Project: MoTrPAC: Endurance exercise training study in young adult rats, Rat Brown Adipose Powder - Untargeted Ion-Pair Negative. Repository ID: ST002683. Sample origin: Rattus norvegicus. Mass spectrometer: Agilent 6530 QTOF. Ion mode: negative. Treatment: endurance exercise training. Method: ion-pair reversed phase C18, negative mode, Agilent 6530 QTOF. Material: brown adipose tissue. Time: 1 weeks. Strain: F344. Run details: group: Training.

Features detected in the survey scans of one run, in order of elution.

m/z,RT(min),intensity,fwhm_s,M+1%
145.014,1.44,2.3e3,12,-
173.010,1.45,1.1e4,12,-
331.119,1.45,6.9e3,8,-
349.092,1.45,5.7e3,9,-
111.009,1.45,4.7e3,7,-
314.028,1.45,4.6e3,15,-
239.115,1.45,4.3e3,18,-
611.143,1.45,4.0e3,10,-
418.138,1.45,3.8e3,11,40
388.176,1.45,3.6e3,7,-
431.095,1.45,3.6e3,10,-
260.148,1.45,3.3e3,8,-
488.152,1.45,3.0e3,8,-
351.093,1.45,2.8e3,8,-
289.071,1.45,2.4e3,6,-
452.071,1.45,2.3e3,9,-
198.075,1.47,1.1e4,11,-
279.074,1.47,1.0e4,10,26
99.009,1.47,7.3e3,10,-
296.135,1.47,6.9e3,10,-
142.999,1.47,5.8e3,12,-
343.162,1.47,4.2e3,6,-
355.060,1.47,4.2e3,11,-
413.125,1.47,3.8e3,8,-
232.013,1.47,3.7e3,12,-
412.118,1.47,3.6e3,7,-
337.136,1.47,3.2e3,7,-
57.036,1.47,2.6e3,9,-
263.069,1.47,2.5e3,9,-
96.970,1.47,2.4e3,14,-
274.061,1.49,1.0e4,11,13
112.988,1.49,6.2e3,11,-
356.066,1.49,5.9e3,8,-
129.020,1.49,5.1e3,11,-
294.030,1.49,2.3e3,12,-
205.036,1.49,2.3e3,13,-
292.034,1.50,5.4e3,11,-
377.043,1.50,2.7e3,9,-
450.024,1.50,2.5e3,5,-
438.070,1.50,2.4e3,8,-
361.076,1.54,2.4e3,10,-
456.039,1.54,2.3e3,8,-
830.226,1.55,2.4e3,8,-
669.145,1.57,3.4e3,14,-
588.147,1.57,2.3e3,13,-
486.080,1.59,2.7e3,17,-
222.015,1.60,5.2e3,18,-
605.115,1.60,4.0e3,8,-
281.031,1.62,6.5e3,8,-
444.033,1.62,3.8e3,6,-
378.999,1.62,3.4e3,9,-
318.985,1.62,3.4e3,11,-
627.098,1.62,2.9e3,10,-
287.007,1.62,2.3e3,13,-
460.000,1.62,2.3e3,6,-
303.013,1.64,9.3e3,10,24
466.013,1.64,3.4e3,7,-
337.956,1.64,2.8e3,12,-
274.021,1.64,2.3e3,7,-
615.085,1.64,2.3e3,7,-
481.986,1.64,2.3e3,7,-
383.098,1.65,3.6e3,6,-
298.003,1.65,3.2e3,10,-
352.020,1.65,2.7e3,8,-
474.140,1.65,2.4e3,6,-
333.121,1.67,3.3e3,7,-
255.953,1.67,3.2e3,11,-
419.959,1.67,2.5e3,11,-
319.984,1.69,8.2e3,9,-
401.986,1.69,4.4e3,9,-
390.970,1.69,2.4e3,9,-
495.945,1.69,2.2e3,11,-
243.064,1.72,5.6e3,5,-
193.023,1.72,3.3e3,7,-
269.010,1.72,3.1e3,9,-
245.032,1.73,2.7e3,7,-
440.042,1.73,2.6e3,5,-
211.002,1.75,7.4e3,12,-
282.053,1.75,4.9e3,6,-
311.046,1.75,4.3e3,11,-
469.031,1.75,2.7e3,25,-
476.058,1.77,2.7e3,10,-
358.038,1.77,2.2e3,5,-
559.068,1.78,5.7e3,8,-
563.998,1.78,4.8e3,12,-
263.985,1.78,4.2e3,11,-
324.093,1.78,2.6e3,6,-
648.097,1.78,2.3e3,6,-
395.063,1.80,9.1e3,8,14
324.006,1.80,8.3e3,8,-
477.065,1.80,8.2e3,8,20
406.009,1.80,7.3e3,10,25
488.012,1.80,7.2e3,11,21
328.107,1.80,6.3e3,9,-
413.035,1.80,5.8e3,8,30
295.041,1.80,5.5e3,8,-
233.022,1.80,5.2e3,8,-
495.038,1.80,5.0e3,8,40
481.993,1.80,4.6e3,15,-
566.095,1.80,4.3e3,6,-
577.040,1.80,3.7e3,8,42
484.092,1.80,3.4e3,8,-
287.962,1.80,3.1e3,7,-
641.072,1.80,2.9e3,8,-
483.083,1.80,2.9e3,8,-
584.068,1.80,2.6e3,5,-
430.024,1.80,2.4e3,15,-
523.983,1.80,2.3e3,12,-
482.079,1.80,2.2e3,8,-
312.050,1.82,5.6e3,10,-
464.022,1.82,4.6e3,10,-
401.080,1.82,4.2e3,8,-
326.002,1.82,4.1e3,18,-
206.010,1.82,3.9e3,20,-
286.105,1.82,3.6e3,11,-
301.095,1.82,2.7e3,8,-
61.989,1.82,2.7e3,28,-
653.024,1.82,2.6e3,8,-
523.977,1.82,2.5e3,8,-
635.053,1.82,2.3e3,7,-
486.012,1.82,2.3e3,10,-
666.070,1.82,2.3e3,6,-
394.053,1.83,4.9e3,11,-
552.043,1.83,4.5e3,10,54
570.014,1.83,4.1e3,11,-
483.989,1.83,3.2e3,27,-
565.994,1.83,3.1e3,8,-
659.042,1.83,2.8e3,6,-
571.022,1.83,2.8e3,9,-
628.025,1.83,2.6e3,13,-
470.039,1.85,8.8e3,11,-
546.023,1.85,3.9e3,10,-
646.001,1.85,3.7e3,13,-
512.024,1.85,2.3e3,13,-
572.013,1.85,2.3e3,10,-
588.007,1.87,2.2e3,18,-
387.027,1.92,5.0e3,21,-
478.988,1.92,3.7e3,8,-
496.961,1.92,3.5e3,9,-
374.927,1.92,3.3e3,15,-
340.995,1.92,3.2e3,18,-
550.891,1.92,2.7e3,17,-
316.979,1.93,8.1e3,30,-
143.992,1.93,4.9e3,20,-
146.966,1.93,4.0e3,19,-
532.926,1.93,3.9e3,16,-
368.921,1.93,2.7e3,16,-
518.951,1.93,2.5e3,17,-
560.988,1.93,2.5e3,9,-
434.951,1.95,4.3e3,18,-
598.958,1.95,3.6e3,17,-
616.923,1.95,2.7e3,12,-
210.922,1.95,2.3e3,19,-
352.948,1.95,2.3e3,19,-
422.998,1.97,4.8e3,16,-
578.955,1.97,2.3e3,11,-
632.893,1.97,2.2e3,14,-
398.982,1.98,1.2e4,19,15
474.968,1.98,9.8e3,19,22
539.000,1.98,8.1e3,16,22
562.987,1.98,4.6e3,16,-
580.984,1.98,3.6e3,16,-
714.957,1.98,3.6e3,17,-
494.938,1.98,2.7e3,15,-
396.875,1.98,2.7e3,16,-
654.950,1.98,2.5e3,17,-
590.930,1.98,2.5e3,9,-
674.942,1.98,2.5e3,15,-
480.985,2.00,1.1e4,18,22
236.972,2.00,8.2e3,35,-
621.001,2.00,5.6e3,15,-
658.945,2.00,3.1e3,18,61
494.944,2.00,2.7e3,14,-
732.932,2.00,2.7e3,16,-
560.993,2.00,2.6e3,9,-
296.900,2.00,2.5e3,16,-
397.004,2.02,7.9e3,11,-
392.966,2.02,7.1e3,20,23
498.981,2.02,5.6e3,15,-
504.999,2.02,3.3e3,18,-
614.987,2.02,2.6e3,11,-
370.922,2.02,2.4e3,18,-
556.972,2.03,9.9e3,18,24
375.019,2.03,6.9e3,8,-
545.015,2.03,5.5e3,17,-
574.953,2.03,4.7e3,18,36
478.995,2.03,4.6e3,8,-
510.935,2.03,4.4e3,15,-
496.975,2.03,4.0e3,8,-
334.974,2.03,3.8e3,14,-
293.021,2.03,3.8e3,11,-
490.963,2.03,3.4e3,11,-
632.957,2.03,3.0e3,24,-
720.975,2.03,3.0e3,16,-
450.923,2.03,2.9e3,14,-
410.950,2.03,2.7e3,7,-
614.928,2.03,2.6e3,9,-
662.986,2.03,2.4e3,9,-
514.955,2.03,2.3e3,18,-
456.996,2.05,8.6e3,18,-
638.974,2.05,6.1e3,17,34
250.972,2.05,5.6e3,9,-
400.979,2.05,5.0e3,18,-
305.023,2.05,4.7e3,18,-
414.976,2.05,4.5e3,11,-
321.019,2.05,4.3e3,9,-
572.962,2.05,3.7e3,10,-
592.937,2.05,3.7e3,16,48
315.003,2.05,3.7e3,9,-
656.954,2.05,3.6e3,17,-
232.870,2.05,3.4e3,17,-
578.964,2.05,2.7e3,6,-
232.999,2.05,2.4e3,12,-
703.001,2.05,2.4e3,15,-
554.982,2.05,2.3e3,19,-
464.015,2.05,2.3e3,11,-
552.887,2.05,2.3e3,17,-
738.956,2.05,2.3e3,15,-
440.971,2.05,2.2e3,13,-
416.976,2.07,6.1e3,15,-
332.976,2.07,4.9e3,12,-
516.955,2.07,4.8e3,16,-
492.953,2.07,4.0e3,16,-
223.020,2.07,3.4e3,19,-
252.969,2.07,2.9e3,10,-
796.954,2.07,2.7e3,7,-
436.947,2.07,2.4e3,19,-
536.913,2.07,2.2e3,13,-
318.976,2.10,3.7e3,21,-
420.059,2.12,7.4e3,7,-
442.041,2.12,3.9e3,6,-
378.010,2.12,2.9e3,7,-
460.013,2.12,2.8e3,5,-
477.979,2.12,2.5e3,12,-
256.095,2.12,2.4e3,9,-
338.057,2.13,9.9e3,8,18
262.070,2.13,6.2e3,12,-
356.029,2.13,4.9e3,11,-
360.040,2.13,3.0e3,7,-
524.047,2.13,2.8e3,5,-
284.052,2.13,2.7e3,11,-
278.038,2.13,2.4e3,4,-
421.071,2.13,2.3e3,9,-
449.083,2.15,2.9e3,9,-
513.115,2.15,2.5e3,9,-
327.063,2.15,2.5e3,9,-
491.132,2.17,6.7e3,11,27
392.153,2.17,4.4e3,8,-
573.134,2.17,2.8e3,10,-
361.142,2.17,2.6e3,8,-
531.088,2.17,2.5e3,6,-
415.147,2.18,6.9e3,9,24
427.102,2.18,5.6e3,9,-
405.105,2.18,4.4e3,8,28
568.224,2.18,4.3e3,9,-
548.154,2.18,3.5e3,8,-
509.106,2.18,3.3e3,8,-
399.099,2.18,3.3e3,8,-
633.138,2.18,2.9e3,10,-
551.139,2.18,2.8e3,12,-
497.150,2.18,2.7e3,10,-
598.134,2.18,2.3e3,6,-
701.229,2.18,2.3e3,6,-
409.129,2.20,1.1e4,9,19
530.191,2.20,9.0e3,7,-
562.205,2.20,7.3e3,9,27
498.174,2.20,6.8e3,7,36
189.097,2.20,6.4e3,9,-
639.298,2.20,5.4e3,6,-
339.164,2.20,4.8e3,8,-
580.170,2.20,3.9e3,8,48
429.099,2.20,3.6e3,8,-
689.284,2.20,3.5e3,7,-
492.239,2.20,3.5e3,6,-
342.173,2.20,3.4e3,6,-
733.246,2.20,3.4e3,7,-
360.150,2.20,3.2e3,8,-
467.046,2.20,3.0e3,16,-
398.061,2.20,2.9e3,11,-
586.183,2.20,2.8e3,7,-
786.355,2.20,2.5e3,5,-
533.168,2.20,2.4e3,10,-
473.062,2.20,2.4e3,10,-
606.183,2.20,2.3e3,5,-
751.211,2.20,2.3e3,5,-
436.242,2.22,1.2e4,6,-
486.221,2.22,1.2e4,7,25
430.224,2.22,1.0e4,8,-
633.278,2.22,8.1e3,7,37
354.083,2.22,7.0e3,10,27
448.195,2.22,7.0e3,6,-
536.208,2.22,5.3e3,8,-
683.266,2.22,4.5e3,7,46
469.136,2.22,4.4e3,7,-
457.180,2.22,4.1e3,8,-
651.251,2.22,3.6e3,6,-
519.119,2.22,3.6e3,5,-
507.159,2.22,3.0e3,8,-
450.192,2.22,2.7e3,6,-
607.291,2.22,2.6e3,6,-
715.283,2.22,2.6e3,6,-
501.150,2.22,2.5e3,5,-
504.196,2.22,2.4e3,6,-
653.249,2.22,2.4e3,6,-
622.212,2.22,2.4e3,6,-
595.338,2.22,2.4e3,6,-
304.103,2.23,1.1e4,10,20
583.299,2.23,5.8e3,6,27
451.164,2.23,4.1e3,10,-
250.952,2.23,3.6e3,9,-
644.206,2.23,3.2e3,9,-
520.156,2.23,2.9e3,7,-
620.118,2.23,2.3e3,13,-
256.093,2.23,2.3e3,9,-
325.042,2.25,6.9e3,10,-
626.138,2.25,2.2e3,10,-
236.003,2.27,4.0e3,14,-
424.140,2.27,2.4e3,14,-
326.989,2.28,2.5e3,14,-
462.093,2.28,2.4e3,11,-
468.052,2.28,2.3e3,15,-
480.985,2.30,5.0e3,6,-
628.045,2.30,5.0e3,7,-
463.013,2.30,4.6e3,6,-
556.972,2.30,4.4e3,7,-
380.092,2.30,3.8e3,12,-
610.074,2.30,3.6e3,6,-
458.102,2.30,3.6e3,17,-
482.984,2.30,2.2e3,6,-
534.085,2.32,5.7e3,8,-
611.176,2.32,3.3e3,12,-
616.089,2.32,3.0e3,5,-
705.135,2.32,2.9e3,16,-
681.143,2.32,2.9e3,6,47
548.037,2.32,2.8e3,22,-
630.041,2.32,2.5e3,13,-
385.946,2.32,2.3e3,7,-
523.156,2.33,1.1e4,20,26
294.095,2.33,1.0e4,24,-
529.176,2.33,6.2e3,22,-
605.159,2.33,6.0e3,9,-
442.156,2.33,4.8e3,15,-
453.194,2.33,4.0e3,3,-
699.115,2.33,3.4e3,16,-
625.130,2.33,3.0e3,22,-
505.087,2.33,2.9e3,15,-
696.201,2.33,2.6e3,8,-
652.147,2.33,2.6e3,10,-
521.050,2.33,2.5e3,5,-
694.207,2.35,6.0e3,11,-
747.306,2.35,5.6e3,10,-
517.042,2.35,4.5e3,13,-
218.111,2.35,4.5e3,14,-
688.186,2.35,4.3e3,14,-
682.256,2.35,2.9e3,11,-
463.140,2.35,2.7e3,13,-
847.283,2.35,2.6e3,13,-
610.201,2.35,2.6e3,9,-
456.123,2.35,2.6e3,5,-
542.131,2.35,2.5e3,21,-
248.024,2.35,2.5e3,21,-
619.112,2.35,2.2e3,21,-
306.050,2.37,1.2e4,22,-
594.229,2.37,1.2e4,11,-
136.108,2.37,8.6e3,9,-
277.084,2.37,7.0e3,9,-
765.280,2.37,6.1e3,9,-
310.151,2.37,5.9e3,9,-
689.295,2.37,5.7e3,8,41
576.160,2.37,5.7e3,10,-
115.921,2.37,5.4e3,14,-
614.199,2.37,4.5e3,10,-
618.223,2.37,3.9e3,10,-
435.240,2.37,3.4e3,5,-
723.220,2.37,3.3e3,8,-
624.157,2.37,3.3e3,4,-
841.263,2.37,3.2e3,9,-
592.126,2.37,3.0e3,7,-
680.269,2.37,2.8e3,6,-
604.080,2.37,2.6e3,8,-
608.181,2.37,2.5e3,8,-
467.141,2.37,2.5e3,19,-
620.221,2.37,2.2e3,6,-
760.368,2.38,7.9e3,6,39
524.264,2.38,5.6e3,9,-
895.472,2.38,5.1e3,6,37
748.414,2.38,4.9e3,7,-
605.284,2.38,4.6e3,7,-
741.191,2.38,4.4e3,8,44
730.359,2.38,4.2e3,6,-
913.445,2.38,4.1e3,5,-
317.102,2.38,4.0e3,9,-
824.400,2.38,3.8e3,7,-
741.287,2.38,3.8e3,9,-
677.340,2.38,3.4e3,7,-
812.362,2.38,3.3e3,6,-
441.056,2.38,3.3e3,7,-
528.198,2.38,3.2e3,8,-
747.212,2.38,3.1e3,8,-
989.427,2.38,3.0e3,5,-
